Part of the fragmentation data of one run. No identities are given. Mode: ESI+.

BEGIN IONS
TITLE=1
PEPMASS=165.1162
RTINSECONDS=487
83.0453 9
83.0626 13
119.9785 8
120.0802 9
122.0751 8
124.0888 100
125.0747 13
134.0686 6
148.0880 5
165.1161 71
END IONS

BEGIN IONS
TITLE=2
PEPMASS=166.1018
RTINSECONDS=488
81.0391 3
83.0645 6
85.0475 3
99.0548 3
107.0602 13
120.0434 3
124.0885 100
125.0690 7
125.0898 9
148.0942 6
166.0995 100
END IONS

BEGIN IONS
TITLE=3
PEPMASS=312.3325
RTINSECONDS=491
90.9767 8
95.0830 8
130.1221 7
149.0610 7
174.1013 8
174.9385 5
184.8886 14
193.0959 9
200.1008 8
209.0882 7
235.1341 7
254.0650 6
254.1478 6
266.2533 5
270.2837 25
312.3307 100
END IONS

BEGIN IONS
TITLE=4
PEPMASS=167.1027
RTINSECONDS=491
80.9463 4
84.0463 4
107.0626 4
124.0258 4
124.0434 3
124.0875 100
125.0850 5
126.0712 6
126.1031 7
127.0802 4
137.1132 4
148.0907 4
149.0850 14
150.0677 11
151.1046 4
167.1028 12
END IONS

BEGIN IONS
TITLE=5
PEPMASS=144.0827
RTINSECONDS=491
85.0416 22
99.0801 6
101.0714 18
103.9549 9
106.0384 6
120.9645 5
121.9689 100
END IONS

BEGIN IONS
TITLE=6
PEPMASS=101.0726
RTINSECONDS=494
83.0860 5
96.0394 2
101.0725 100
END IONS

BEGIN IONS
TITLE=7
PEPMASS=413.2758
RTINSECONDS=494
80.9494 10
101.0743 6
109.1034 13
116.0773 9
123.0773 4
136.0520 7
150.9351 4
162.1200 6
165.9935 5
189.0174 5
238.1190 6
269.0480 4
300.8093 4
302.1673 8
342.1798 4
343.1858 5
343.2285 5
413.2739 100
END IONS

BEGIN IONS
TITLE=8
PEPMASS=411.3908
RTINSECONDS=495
82.9437 6
83.0847 8
95.0890 6
109.1008 100
110.0983 7
127.1171 24
145.1178 6
159.1053 7
222.9169 5
243.9587 8
267.2819 7
268.1320 6
271.1543 6
273.1103 6
275.9415 5
393.3842 9
394.3837 8
409.2271 5
END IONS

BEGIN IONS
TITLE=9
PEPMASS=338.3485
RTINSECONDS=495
83.0861 5
85.0975 5
95.0893 9
111.0816 6
123.0436 5
133.9904 6
137.1345 6
154.9200 6
157.1299 8
165.9107 5
167.1484 6
184.1761 5
207.2156 5
226.2195 8
268.2711 7
277.1527 5
304.3197 8
338.3477 100
END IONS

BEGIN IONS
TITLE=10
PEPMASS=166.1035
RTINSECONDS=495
83.0605 4
84.0411 3
85.0422 3
107.0610 4
124.0390 3
124.0884 70
125.0943 6
148.0908 10
149.0679 3
149.0915 3
150.0947 2
151.0140 3
166.0996 100
END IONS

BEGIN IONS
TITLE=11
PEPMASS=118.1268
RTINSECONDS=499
85.0424 42
118.1248 100
END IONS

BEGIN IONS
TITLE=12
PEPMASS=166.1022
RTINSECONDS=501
81.0442 2
84.0465 6
107.0644 3
115.9635 3
124.0888 87
125.0824 9
127.0887 2
134.9884 4
137.0837 2
137.1141 4
139.0992 2
147.0842 2
148.0920 6
149.0714 2
150.0698 3
151.0141 3
166.1013 100
END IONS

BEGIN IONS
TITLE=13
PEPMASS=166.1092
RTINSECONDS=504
81.0452 9
84.0472 7
91.0563 4
107.0539 4
109.0017 3
123.0744 3
124.0616 5
124.0896 100
125.0742 17
126.0652 4
148.0902 13
150.0715 6
151.0790 5
END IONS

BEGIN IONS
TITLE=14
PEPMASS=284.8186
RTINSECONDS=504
79.0549 55
90.9752 45
93.0721 60
123.0410 82
127.1141 58
140.9770 84
160.9717 53
177.1469 87
216.9256 50
218.9258 47
222.2045 100
241.1259 84
242.1463 42
243.1510 63
244.2161 55
251.0099 50
281.9030 63
283.1635 95
END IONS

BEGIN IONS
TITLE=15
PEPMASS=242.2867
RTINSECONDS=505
161.0857 7
179.9831 9
202.9074 11
210.1232 11
221.0043 7
242.2876 100
END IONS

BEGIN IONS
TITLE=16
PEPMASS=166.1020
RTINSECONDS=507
81.0450 2
83.0577 1
107.0928 2
108.0611 2
123.0918 3
124.0880 77
125.0749 7
127.0521 1
148.0879 2
148.1108 2
150.0658 1
150.0900 1
166.1008 100
END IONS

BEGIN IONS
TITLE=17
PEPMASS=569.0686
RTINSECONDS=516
81.0287 74
87.0494 49
99.0775 45
117.0902 100
184.8856 40
215.1447 38
226.9551 45
267.8399 38
273.1890 37
282.2812 70
310.3100 37
311.3100 37
352.8028 47
356.8605 42
362.9383 49
430.9242 36
469.3760 41
566.5559 37
END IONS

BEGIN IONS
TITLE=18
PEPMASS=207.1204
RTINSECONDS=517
83.0595 6
125.0957 6
126.0686 9
148.0890 13
150.0620 10
165.0365 4
165.1133 71
166.0893 7
167.0931 7
188.1203 4
189.0907 7
189.1378 6
207.1237 100
END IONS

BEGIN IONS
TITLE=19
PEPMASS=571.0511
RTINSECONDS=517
79.0539 11
81.0300 16
117.0906 23
121.0971 10
215.1579 13
242.2493 10
284.8151 13
337.1012 16
354.2101 11
389.2555 11
446.2888 10
533.2285 10
568.3687 25
568.5671 17
568.8752 14
569.2773 14
569.4374 14
571.0542 100
END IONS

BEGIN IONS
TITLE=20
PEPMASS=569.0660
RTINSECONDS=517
80.9479 59
81.0334 84
117.0892 59
158.1263 42
175.1371 84
184.8905 100
215.1855 43
228.8192 41
236.9895 41
244.1703 49
267.1809 49
282.2714 64
292.2401 72
310.3125 69
328.3395 43
467.3188 49
496.3334 49
567.3815 57
END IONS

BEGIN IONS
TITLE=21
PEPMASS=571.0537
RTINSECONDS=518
81.0305 11
99.0833 5
117.0920 9
135.0087 3
139.0716 4
168.0391 4
186.1212 8
215.1432 7
229.2520 4
244.1689 3
247.8336 6
284.8113 4
389.2572 5
504.6791 3
568.5649 6
568.9995 5
569.2089 5
571.0560 100
END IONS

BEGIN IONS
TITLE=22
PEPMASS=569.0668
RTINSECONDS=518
81.0283 27
117.0880 100
151.0669 31
186.1160 47
226.9494 63
227.0189 30
233.0171 30
244.1556 30
257.0016 31
267.1614 30
285.8059 28
310.3202 69
325.2243 33
352.7308 28
431.8781 31
527.0898 39
563.3865 32
565.8448 39
END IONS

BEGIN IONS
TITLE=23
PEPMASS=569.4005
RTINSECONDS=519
81.0338 54
117.0899 100
186.1209 52
215.1459 32
226.9601 42
273.1853 38
285.2330 28
285.8124 30
300.2869 81
313.2009 31
329.1939 42
371.2375 36
483.2436 28
487.8354 28
531.0502 32
551.0461 28
555.1149 27
563.3736 44
END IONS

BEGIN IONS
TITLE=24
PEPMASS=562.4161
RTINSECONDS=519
117.0903 32
123.0390 23
184.8887 36
215.1391 14
226.9538 15
228.0177 18
243.1109 15
244.1448 20
276.0237 15
331.2147 17
379.2339 15
415.1412 15
515.3129 26
559.3746 100
559.5156 49
560.3555 21
560.4080 36
560.5180 17
END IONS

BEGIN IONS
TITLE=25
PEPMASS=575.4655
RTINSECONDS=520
100.8751 7
123.0400 10
138.0575 10
276.9350 8
295.2261 13
296.2299 8
311.3095 12
311.9341 7
342.7757 8
499.9572 8
571.7224 10
572.0508 7
572.4147 17
572.5336 9
573.3228 8
573.3618 16
573.5036 12
575.4663 100
END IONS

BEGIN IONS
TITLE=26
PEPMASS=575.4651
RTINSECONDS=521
81.0320 6
82.9435 4
87.0430 10
161.1331 5
194.1295 5
211.0040 4
215.9678 5
295.2200 6
302.8169 4
321.2482 9
322.2481 4
437.2046 5
458.7893 4
541.4030 4
572.3902 11
573.3651 8
573.4926 5
575.4653 100
END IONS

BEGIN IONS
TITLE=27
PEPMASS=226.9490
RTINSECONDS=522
80.9455 8
90.9767 100
117.9807 6
151.0085 5
158.9648 18
161.9713 18
163.9633 6
181.9820 5
200.9668 6
END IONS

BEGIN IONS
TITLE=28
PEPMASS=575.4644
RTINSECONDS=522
82.0259 6
169.1291 5
184.8748 6
200.1218 5
238.8936 5
272.9679 4
321.2436 14
347.7927 5
382.7671 4
449.0327 5
500.8638 6
532.9894 4
536.5834 4
552.3362 5
571.7125 5
572.0590 11
573.5001 7
575.4639 100
END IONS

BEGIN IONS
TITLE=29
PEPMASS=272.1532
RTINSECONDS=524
131.0534 12
140.0550 7
146.0667 8
148.0823 7
149.0750 9
181.0846 6
189.0861 6
213.1129 14
218.9042 9
228.1149 7
230.1397 51
231.1194 7
270.2377 19
270.2790 100
272.1524 51
END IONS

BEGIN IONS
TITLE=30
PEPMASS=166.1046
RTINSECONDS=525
84.0471 2
85.0758 2
91.0530 2
107.0585 3
124.0868 100
125.0737 10
126.0729 5
136.1017 2
137.0691 1
138.0562 2
148.0919 4
149.0902 3
150.0634 3
END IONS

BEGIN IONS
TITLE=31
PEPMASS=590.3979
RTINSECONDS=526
81.0275 13
117.0908 31
184.8935 20
185.8874 9
186.1233 13
216.9239 12
233.0278 10
233.1733 10
267.8487 9
302.2061 9
446.8544 8
571.7139 9
575.4042 9
587.4132 10
587.5530 100
588.3724 9
588.5528 61
590.3958 81
END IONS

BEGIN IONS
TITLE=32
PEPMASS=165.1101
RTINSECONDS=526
123.0690 4
123.0856 2
123.8922 3
124.0869 100
125.0882 12
130.9622 3
148.0897 20
149.0821 7
165.1080 34
END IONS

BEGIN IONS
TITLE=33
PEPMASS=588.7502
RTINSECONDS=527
80.9450 26
81.0288 43
117.0904 100
184.8933 74
215.1512 30
216.1228 29
237.1244 27
244.1690 58
273.1440 28
273.1862 39
286.8553 27
315.8764 31
371.2456 29
379.7418 28
389.2387 49
458.8151 30
516.7910 29
584.2201 28
END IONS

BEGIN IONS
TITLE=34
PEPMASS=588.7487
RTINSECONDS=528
81.0303 46
99.0770 57
117.0927 83
148.0031 28
152.0096 28
175.1460 31
184.8869 44
186.1235 100
215.1439 58
233.1704 36
244.1664 68
247.8352 42
284.8148 36
286.8701 36
343.9138 35
352.8018 38
389.2472 35
586.4646 38
END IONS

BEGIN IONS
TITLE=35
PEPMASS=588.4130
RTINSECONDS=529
81.0304 100
117.0919 38
175.1375 31
184.8869 57
186.1261 36
215.1463 58
244.1734 31
248.1636 36
251.8429 31
291.2171 45
295.1962 32
305.7935 33
331.2238 39
371.2365 35
447.2842 36
546.6054 35
582.7416 37
586.4329 33
END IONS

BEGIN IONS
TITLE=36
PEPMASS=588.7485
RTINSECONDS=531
81.0307 22
117.0906 67
157.1008 32
175.1326 58
184.8885 36
185.8684 20
186.1268 92
215.1487 100
233.1727 43
244.1674 20
267.1763 37
273.1901 51
284.8191 28
309.8421 25
349.2677 22
438.2836 23
532.4711 21
585.3044 26
END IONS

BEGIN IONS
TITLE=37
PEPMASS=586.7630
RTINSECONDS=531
81.0298 97
117.0879 30
175.1343 35
186.1238 100
215.1457 65
228.8230 20
233.1766 39
244.1680 38
247.8353 27
325.2201 19
342.2220 19
364.2394 20
390.2555 19
409.2736 31
429.2771 42
448.3024 20
553.8652 22
584.8970 19
END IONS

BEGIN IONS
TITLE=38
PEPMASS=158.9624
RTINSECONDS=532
90.9761 100
END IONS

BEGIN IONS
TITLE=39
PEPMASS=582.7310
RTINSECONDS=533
81.0288 77
87.9763 60
88.0477 52
157.1031 55
175.1284 50
177.1162 73
184.8866 82
215.1319 75
243.9415 72
244.1616 73
273.1886 78
285.8226 48
331.7472 100
345.2458 52
371.7383 50
437.7837 70
447.2867 67
467.9126 70
END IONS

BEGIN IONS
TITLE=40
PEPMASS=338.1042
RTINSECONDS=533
109.0002 13
129.0877 8
149.0961 14
152.0045 11
157.1231 10
169.0321 9
176.0308 18
185.8986 10
190.9063 12
194.1956 10
214.1075 18
236.0657 9
249.1392 13
271.9745 11
281.1004 13
295.1896 8
336.1949 11
338.1072 100
END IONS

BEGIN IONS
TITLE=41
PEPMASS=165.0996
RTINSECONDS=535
82.0213 3
107.0629 10
122.0828 5
123.0885 9
124.0512 5
124.0859 100
125.0734 7
125.0891 9
125.1063 6
137.1043 3
138.0611 4
148.0475 3
148.0865 30
149.0678 3
END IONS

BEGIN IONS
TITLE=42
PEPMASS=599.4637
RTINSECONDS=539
99.0799 16
117.0894 35
184.8885 13
215.1491 30
226.9519 31
254.2773 16
264.2648 20
299.1972 17
317.2098 71
345.2378 20
346.2405 14
362.9218 18
389.2578 15
418.2797 13
447.2909 22
504.9386 13
596.6048 22
599.4579 100
END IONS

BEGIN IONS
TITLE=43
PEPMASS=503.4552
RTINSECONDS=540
88.9115 18
123.1143 12
139.0563 13
168.0380 12
184.8897 41
193.0713 14
223.0890 10
231.9483 12
252.8784 17
272.0266 12
355.8708 15
388.8540 26
439.2289 11
458.2803 15
501.3065 12
501.3503 31
501.3747 44
503.4510 100
END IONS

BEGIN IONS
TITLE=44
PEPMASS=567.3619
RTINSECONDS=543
158.9603 7
184.8887 11
226.9561 9
281.2932 12
282.2794 100
283.2807 20
299.3024 18
300.3035 8
309.3259 11
310.3114 82
311.3185 18
312.3160 6
327.3420 11
328.3386 6
499.3709 27
500.3834 10
565.5061 7
565.5662 70
END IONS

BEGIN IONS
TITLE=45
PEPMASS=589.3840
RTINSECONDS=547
87.0447 3
147.0112 2
148.0147 2
157.1212 2
182.8851 2
184.8887 7
185.8880 3
190.0188 2
226.9465 2
249.8860 2
253.9675 2
284.8262 5
310.1612 2
419.0010 2
548.0666 2
587.5491 100
587.7401 3
589.3762 6
END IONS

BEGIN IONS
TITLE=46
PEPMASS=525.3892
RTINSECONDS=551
90.9742 10
111.1170 12
127.1421 8
182.8950 8
190.9035 25
191.0136 9
205.0799 8
245.1499 53
252.8860 13
269.1366 10
310.1609 11
325.2083 60
326.2121 8
409.8431 9
415.8962 8
522.5971 8
523.4011 9
525.3876 100
END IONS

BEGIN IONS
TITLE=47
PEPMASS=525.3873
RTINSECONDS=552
184.0764 11
184.8944 11
190.9011 8
196.9813 8
235.9789 11
245.1409 8
271.9377 11
325.1656 8
325.2105 40
326.2219 15
377.1617 8
482.3498 8
505.2545 8
508.4509 9
510.4015 9
522.6058 9
523.6053 12
525.3887 100
END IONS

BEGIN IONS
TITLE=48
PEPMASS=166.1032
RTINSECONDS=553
82.0262 2
106.9283 2
107.0546 3
119.1312 3
124.0863 100
125.0899 11
126.0798 3
138.0526 2
148.0871 8
150.0657 2
END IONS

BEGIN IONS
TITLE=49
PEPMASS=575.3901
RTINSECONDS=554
87.0454 13
90.9773 13
123.0406 8
123.0812 8
170.0313 8
184.8914 9
200.9483 12
233.0214 9
263.9668 7
336.9269 10
358.3294 8
427.1517 8
483.8818 8
507.4034 100
508.3563 16
508.4105 37
529.3800 9
573.3625 38
END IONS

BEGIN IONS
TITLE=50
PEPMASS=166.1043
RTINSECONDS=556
81.0439 8
83.0615 5
84.0421 4
97.0762 3
107.0591 4
107.9678 2
110.0706 3
123.0915 4
124.0868 100
125.0798 19
126.1189 3
127.0534 3
133.0433 3
133.8722 4
148.0869 26
148.1174 2
149.0829 7
149.1104 3
END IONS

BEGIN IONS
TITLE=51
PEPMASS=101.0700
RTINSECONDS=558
83.0835 4
101.0699 100
END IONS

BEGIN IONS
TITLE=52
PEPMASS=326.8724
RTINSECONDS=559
87.9743 5
90.9762 100
150.0737 5
155.9608 6
158.9633 20
160.0480 6
160.9632 8
161.0607 6
165.1123 5
166.0527 4
184.9877 6
189.1258 4
190.0242 7
208.0974 5
271.1082 6
307.1491 5
325.1615 8
325.1893 7
END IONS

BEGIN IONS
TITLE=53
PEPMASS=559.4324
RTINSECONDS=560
87.0471 36
90.9778 34
95.0881 17
105.0041 14
184.0611 14
206.1451 23
226.9513 100
241.2328 15
247.8973 23
264.8465 16
308.9494 14
403.1375 16
514.3592 14
515.3085 16
538.5421 28
555.0425 15
556.3679 24
557.5399 33
END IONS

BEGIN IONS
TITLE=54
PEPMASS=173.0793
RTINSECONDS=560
113.0359 6
130.0595 8
131.0518 5
156.0750 4
173.0762 100
END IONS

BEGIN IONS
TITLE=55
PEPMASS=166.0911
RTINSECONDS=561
84.0441 6
85.0402 2
107.0620 4
108.0617 5
124.0868 100
125.0687 5
125.0878 4
125.9726 2
148.0852 9
149.0962 2
151.0173 2
END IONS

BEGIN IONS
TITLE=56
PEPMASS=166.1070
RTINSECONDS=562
82.0638 2
83.0604 4
84.0430 14
107.0608 8
108.0588 4
120.0050 3
123.0927 3
124.0865 100
125.0683 6
125.0867 8
148.0840 5
149.0707 3
150.0651 3
END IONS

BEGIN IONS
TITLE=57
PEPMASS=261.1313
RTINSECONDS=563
90.9753 19
126.0212 5
138.0933 5
145.0609 4
158.9605 7
161.0992 4
161.1253 9
167.0559 4
185.0713 5
215.1256 6
261.1302 100
END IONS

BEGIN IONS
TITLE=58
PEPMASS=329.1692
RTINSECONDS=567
90.9771 100
111.0838 15
120.9897 19
124.0859 25
148.0071 20
158.9657 80
162.8904 17
172.9788 17
190.9723 49
191.9024 31
207.1258 65
208.1195 19
224.9827 17
226.1108 18
262.9164 17
283.1455 17
318.1470 18
327.1422 25
END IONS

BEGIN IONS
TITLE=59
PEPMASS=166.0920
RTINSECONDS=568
83.0601 4
84.0457 2
104.9954 2
107.0587 4
120.0988 3
123.0659 3
124.0862 100
124.9509 2
125.0850 4
147.0925 2
148.0862 9
149.0746 6
END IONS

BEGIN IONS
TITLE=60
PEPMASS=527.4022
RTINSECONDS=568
105.0043 13
158.9627 23
213.1132 13
226.9504 69
232.9177 14
245.0994 11
245.1486 30
253.1452 16
263.9520 11
279.8254 12
327.2282 27
377.2322 10
390.9934 12
436.9385 13
524.3253 23
525.2822 11
525.3355 26
527.4057 100
END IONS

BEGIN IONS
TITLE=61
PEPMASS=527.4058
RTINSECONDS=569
119.0905 4
158.9648 9
191.0172 8
226.9505 11
239.1351 5
245.1508 29
246.1540 5
299.0625 6
327.2285 19
328.2355 10
506.4955 9
507.5040 7
524.3369 7
524.5358 5
524.8270 10
525.2775 7
525.3135 9
527.4045 100
END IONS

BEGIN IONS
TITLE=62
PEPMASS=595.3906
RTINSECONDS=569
90.9768 21
123.0401 11
195.9695 25
226.9518 10
245.1425 11
263.9563 14
302.1134 9
313.2679 11
327.2246 28
339.2877 10
368.9538 12
386.9626 9
504.9302 20
526.8577 9
527.4069 100
528.4109 18
529.4106 14
595.3931 29
END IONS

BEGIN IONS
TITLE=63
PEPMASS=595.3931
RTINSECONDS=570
113.0756 3
184.8905 4
226.9547 5
230.1116 3
245.1500 23
246.1485 7
327.2267 43
328.2304 7
331.9394 4
368.9551 5
386.9556 3
527.4078 100
528.4088 36
529.3886 3
529.4095 3
565.2596 3
593.2720 3
595.3959 20
END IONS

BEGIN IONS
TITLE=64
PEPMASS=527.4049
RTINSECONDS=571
90.9756 1
197.2028 1
219.9709 1
245.1479 18
246.1542 2
273.9718 1
280.2827 1
299.2039 1
327.2280 34
328.2325 7
329.2417 1
481.0143 1
523.7824 1
524.1033 1
524.2129 1
524.3254 1
525.2961 1
527.4059 100
END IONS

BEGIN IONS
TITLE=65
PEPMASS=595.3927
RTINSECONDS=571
87.0426 3
245.1050 2
245.1503 20
246.1523 4
263.1291 3
310.2938 3
327.2264 32
328.2285 5
328.2623 3
329.2292 4
368.2775 3
527.4065 100
528.4106 52
529.4102 7
592.5178 4
593.2814 4
593.4156 3
595.3943 26
END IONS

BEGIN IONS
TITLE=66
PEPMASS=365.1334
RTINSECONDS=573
90.9772 22
120.0821 6
121.0636 5
158.9644 28
176.9731 7
177.0922 12
179.0724 5
184.8916 6
197.1124 5
223.0955 5
226.9521 39
240.0188 5
279.1381 8
295.1061 6
322.9672 5
347.3086 5
363.1655 6
365.1353 100
END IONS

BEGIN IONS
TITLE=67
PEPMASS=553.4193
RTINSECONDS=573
87.0403 8
105.0161 6
215.1453 7
216.9230 6
218.9187 9
221.1175 11
226.9520 9
298.3437 10
299.1987 7
299.3500 15
319.1835 8
355.9426 8
359.1754 6
546.2385 8
550.6243 100
551.2740 7
551.6264 27
553.4163 22
END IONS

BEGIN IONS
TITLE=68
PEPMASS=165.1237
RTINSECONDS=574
80.9450 2
84.0450 3
85.0374 2
107.0551 6
115.0018 2
123.0830 6
124.0868 100
125.0679 8
125.0851 8
148.0884 15
149.0732 5
149.0941 2
END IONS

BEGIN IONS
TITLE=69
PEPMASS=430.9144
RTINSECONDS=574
90.9770 34
158.9633 22
159.9667 6
176.9766 6
197.0195 6
205.1034 6
213.9871 6
226.9509 100
252.0282 6
263.0133 7
294.9413 9
295.0133 8
333.1730 5
427.3331 6
428.3124 17
429.2800 38
429.3118 16
429.3563 11
END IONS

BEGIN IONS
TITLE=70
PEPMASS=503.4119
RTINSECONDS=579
90.9744 87
121.0647 45
226.9507 49
227.9710 38
252.8798 38
263.1321 37
267.1286 48
309.0775 38
331.0592 39
347.2268 55
357.1972 39
394.1442 48
457.2677 48
461.0299 35
464.8843 38
487.2585 41
501.3301 100
503.4154 77
END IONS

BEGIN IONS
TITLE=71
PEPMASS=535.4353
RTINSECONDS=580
82.9441 10
96.0925 8
110.0851 10
147.0152 12
183.1772 10
219.9347 8
263.2324 14
267.1320 8
312.3003 11
319.0374 12
328.9765 8
329.1342 9
363.2941 8
532.3112 10
532.4907 37
533.2519 23
533.3569 26
535.4361 100
END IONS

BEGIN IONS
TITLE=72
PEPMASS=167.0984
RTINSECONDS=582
84.0451 2
123.0773 3
123.0936 3
123.8345 3
124.0861 100
125.0741 14
125.0877 16
126.0785 3
126.1284 2
148.0803 2
149.0722 5
150.0396 3
END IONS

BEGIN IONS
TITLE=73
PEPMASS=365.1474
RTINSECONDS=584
88.0127 24
90.9766 69
125.1350 18
147.0722 16
158.9637 45
163.0684 23
170.0300 16
178.0778 18
213.9710 18
221.0084 16
226.9525 100
230.9345 19
231.1008 23
249.0966 21
305.1680 21
319.2566 18
323.0345 20
363.1730 21
END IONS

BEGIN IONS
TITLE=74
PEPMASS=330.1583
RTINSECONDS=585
90.9763 40
124.0879 67
125.0872 44
137.0573 51
147.0933 28
149.0583 56
149.1009 36
165.1133 65
165.9450 47
207.1271 100
215.9875 36
233.0889 27
240.2741 67
263.9577 59
270.1321 41
279.0990 33
283.1863 45
330.1599 76
END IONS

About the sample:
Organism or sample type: Homo sapiens
Mass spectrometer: impact
Study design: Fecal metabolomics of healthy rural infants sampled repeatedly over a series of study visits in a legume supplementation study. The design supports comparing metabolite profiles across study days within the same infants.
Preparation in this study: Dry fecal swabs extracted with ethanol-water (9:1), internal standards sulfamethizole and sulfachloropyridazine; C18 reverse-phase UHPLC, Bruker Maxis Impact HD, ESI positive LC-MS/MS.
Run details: method: C18 reverse phase, ESI positive, Maxis Impact HD; clinical group: healthy; extract: ethanol-water (9:1); time: day 18; material: feces
Study: Malawi Legume Study
